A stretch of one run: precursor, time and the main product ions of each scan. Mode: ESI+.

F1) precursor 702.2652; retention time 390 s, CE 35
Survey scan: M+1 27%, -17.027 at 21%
685.2768/100

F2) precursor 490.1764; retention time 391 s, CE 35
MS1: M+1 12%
148.0853/100
327.8636/5

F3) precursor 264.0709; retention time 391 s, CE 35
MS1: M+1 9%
200.1758/5
228.0786/21
246.0276/100

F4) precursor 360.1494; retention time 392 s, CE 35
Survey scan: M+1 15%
126.9941/5
145.0119/5
163.0042/6
180.0820/8
198.1696/6
258.9078/5
276.7560/6
289.0213/19
306.8848/12
324.3147/34
324.9294/100
341.9426/10
342.8262/70

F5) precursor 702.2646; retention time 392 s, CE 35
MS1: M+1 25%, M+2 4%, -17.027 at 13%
314.9980/59
503.4006/74
685.5156/100

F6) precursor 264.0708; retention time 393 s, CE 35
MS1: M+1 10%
228.0553/20
246.0082/100

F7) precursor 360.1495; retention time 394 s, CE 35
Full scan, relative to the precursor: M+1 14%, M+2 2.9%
162.9430/4
180.0974/6
198.1233/5
259.0773/4
289.0063/13
307.0045/8
324.1034/13
324.9300/100
342.6864/53

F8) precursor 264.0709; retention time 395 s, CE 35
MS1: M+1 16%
228.0877/23
245.9997/100

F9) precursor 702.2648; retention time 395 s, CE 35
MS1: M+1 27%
431.8285/58
503.6786/39
522.0060/56
539.9537/46
603.9012/75
633.0702/60
641.5641/96
684.2537/100
685.4319/28

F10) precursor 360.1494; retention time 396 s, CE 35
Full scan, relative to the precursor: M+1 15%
127.1066/5
163.1224/6
180.0390/8
198.1093/7
258.7237/4
276.8050/5
288.9708/13
306.8634/10
324.3217/26
324.9507/100
342.2699/13
342.9599/47

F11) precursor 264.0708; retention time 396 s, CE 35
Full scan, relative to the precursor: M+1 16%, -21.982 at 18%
200.1717/4
228.0838/21
245.9940/100

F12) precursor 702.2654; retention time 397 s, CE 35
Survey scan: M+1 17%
249.1350/5
419.7112/34
429.0477/11
456.3123/29
486.0765/22
502.9272/15
504.0662/37
521.9260/47
539.9103/100
567.0391/18
583.7895/17
605.6115/44
624.6415/8
633.7103/4
685.3033/38

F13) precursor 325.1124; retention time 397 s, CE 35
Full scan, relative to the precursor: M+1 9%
212.1602/4
268.1974/100
269.2165/47
288.9154/12
306.8779/6

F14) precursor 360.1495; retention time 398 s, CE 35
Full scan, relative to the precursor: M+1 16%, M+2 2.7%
162.9200/8
180.1061/8
198.1179/6
288.9522/13
306.9670/7
324.2765/17
324.9790/100
342.0855/12
342.8460/52

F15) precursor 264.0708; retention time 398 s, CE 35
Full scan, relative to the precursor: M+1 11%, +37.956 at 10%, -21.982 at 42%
200.1160/5
228.1092/23
245.1134/10
246.0515/100

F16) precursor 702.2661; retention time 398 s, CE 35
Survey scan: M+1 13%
206.9574/13
294.9472/29
399.2755/38
419.1481/19
455.7234/63
472.2766/12
500.0534/12
503.1375/20
522.0168/20
540.0018/100
597.5008/15
641.8575/5

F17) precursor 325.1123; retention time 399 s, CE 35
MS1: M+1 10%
212.0870/4
268.1818/100
269.2204/37
288.8402/11
306.9065/5

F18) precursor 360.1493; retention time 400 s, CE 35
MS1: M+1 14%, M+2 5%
127.0615/4
180.0512/9
198.1295/8
258.8518/5
288.9271/13
306.8043/9
323.9807/10
324.8356/100
342.0702/8
342.9276/54

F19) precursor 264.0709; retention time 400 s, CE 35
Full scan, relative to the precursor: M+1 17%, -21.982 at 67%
200.1886/4
228.1176/25
245.9675/100

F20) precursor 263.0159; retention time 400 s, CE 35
134.1241/11
148.1854/5
185.1172/14
199.0699/5
203.1560/7
217.0762/5
226.9374/21
228.0842/19
245.0929/100
246.1237/4

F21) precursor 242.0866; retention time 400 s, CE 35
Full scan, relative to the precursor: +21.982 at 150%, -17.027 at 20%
110.1280/4
180.0686/9
188.8809/15
198.1325/22
206.8076/22
224.0348/100
224.9870/40

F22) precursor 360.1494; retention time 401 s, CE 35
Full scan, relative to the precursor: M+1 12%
163.0226/5
180.0390/6
198.0728/4
276.7740/4
288.9268/13
306.8849/5
323.9079/7
324.8036/100
341.8816/9
342.8018/55

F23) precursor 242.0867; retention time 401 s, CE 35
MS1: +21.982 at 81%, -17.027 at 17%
156.1834/7
180.0911/13
188.9858/17
198.0492/29
206.7975/17
224.0460/100
224.9988/51

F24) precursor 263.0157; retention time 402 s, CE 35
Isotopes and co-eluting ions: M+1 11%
134.0630/13
203.1297/7
217.2116/5
227.1864/16
228.0221/9
245.0239/100

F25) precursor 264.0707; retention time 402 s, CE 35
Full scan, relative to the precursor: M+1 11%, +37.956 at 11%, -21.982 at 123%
200.1485/9
216.0302/4
218.1027/6
228.0803/38
246.0438/100

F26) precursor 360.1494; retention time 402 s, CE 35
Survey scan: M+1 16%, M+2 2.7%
180.0554/8
198.0517/5
289.0081/10
306.9947/6
324.7692/100
342.1125/5
342.8347/45

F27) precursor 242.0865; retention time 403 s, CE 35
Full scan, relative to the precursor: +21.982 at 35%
152.1754/7
180.1089/11
188.9582/15
198.1066/28
206.9476/16
224.0827/100
225.0550/40

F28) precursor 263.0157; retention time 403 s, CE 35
134.1265/10
147.1510/11
185.1515/8
203.1071/4
217.1065/15
227.0250/27
228.0130/14
245.1077/100
246.0266/5

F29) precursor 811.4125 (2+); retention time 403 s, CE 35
665.8137/5
666.5520/8
680.1297/58
681.0042/13
722.3922/5
723.0739/13
736.6491/100
737.5532/29
788.2543/22
789.0628/6
793.1638/6
794.0455/10
801.7237/6
1065.5198/5
1066.4707/7
1164.4773/14
1165.5177/13
1166.4995/4
1221.6608/4
1222.6267/5

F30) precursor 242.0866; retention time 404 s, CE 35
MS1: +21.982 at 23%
110.1077/11
152.1468/8
156.1484/8
180.0863/17
188.9679/13
198.1735/38
206.9110/14
224.0703/100
224.9234/45

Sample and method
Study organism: Brassica oleracea var. capitata
Instrument: LTQ-FT (Thermo Fisher Scientific)
Sample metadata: organism: Brassica oleracea var. capitata; tissue: leaf; cultivar: T-767
Dataset: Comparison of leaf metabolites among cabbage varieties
